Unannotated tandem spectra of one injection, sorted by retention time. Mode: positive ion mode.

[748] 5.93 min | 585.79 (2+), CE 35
439.17 Th / 44.19
438.14 Th / 25.46
293.95 Th / 23.78
292.66 Th / 100.00
216.05 Th / 13.40
185.05 Th / 11.92

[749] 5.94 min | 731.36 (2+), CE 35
381.06 Th / 100.00

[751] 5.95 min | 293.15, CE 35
147.08 Th / 100.00
130.10 Th / 3.83

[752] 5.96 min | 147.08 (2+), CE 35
131.11 Th / 5.42
130.03 Th / 100.00

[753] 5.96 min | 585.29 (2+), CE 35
496.06 Th / 34.16
488.19 Th / 100.00
473.14 Th / 56.64
446.51 Th / 16.83
438.94 Th / 39.16
437.74 Th / 63.72
292.38 Th / 37.04
239.95 Th / 39.01
193.17 Th / 49.07

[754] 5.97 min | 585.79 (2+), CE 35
551.29 Th / 80.86
494.24 Th / 30.47
488.12 Th / 100.00
486.50 Th / 39.18
438.21 Th / 39.67
437.14 Th / 54.15
376.80 Th / 82.37
371.05 Th / 73.00
296.22 Th / 35.28
292.59 Th / 58.79

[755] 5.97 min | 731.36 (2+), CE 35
585.03 Th / 100.00
389.28 Th / 67.77

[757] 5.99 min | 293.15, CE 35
147.09 Th / 100.00
130.13 Th / 3.64

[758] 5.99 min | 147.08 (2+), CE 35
131.07 Th / 4.75
130.09 Th / 100.00

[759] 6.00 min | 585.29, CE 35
566.30 Th / 18.46
465.14 Th / 18.48
440.41 Th / 100.00
439.12 Th / 34.64
438.04 Th / 8.64
422.05 Th / 14.56
386.87 Th / 39.50

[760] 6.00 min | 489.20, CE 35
470.44 Th / 4.95
443.46 Th / 3.45
405.77 Th / 4.17
378.18 Th / 5.46
343.97 Th / 7.34
342.94 Th / 4.21
148.16 Th / 30.49
147.18 Th / 100.00

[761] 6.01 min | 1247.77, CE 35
1101.49 Th / 100.00
665.33 Th / 38.33

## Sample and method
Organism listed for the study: Solanum melongena
Acquired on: LTQ-FT (Thermo Fisher Scientific)
This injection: tissue: fruit; cultivar: Senryounigou; organism: Solanum melongena
Study: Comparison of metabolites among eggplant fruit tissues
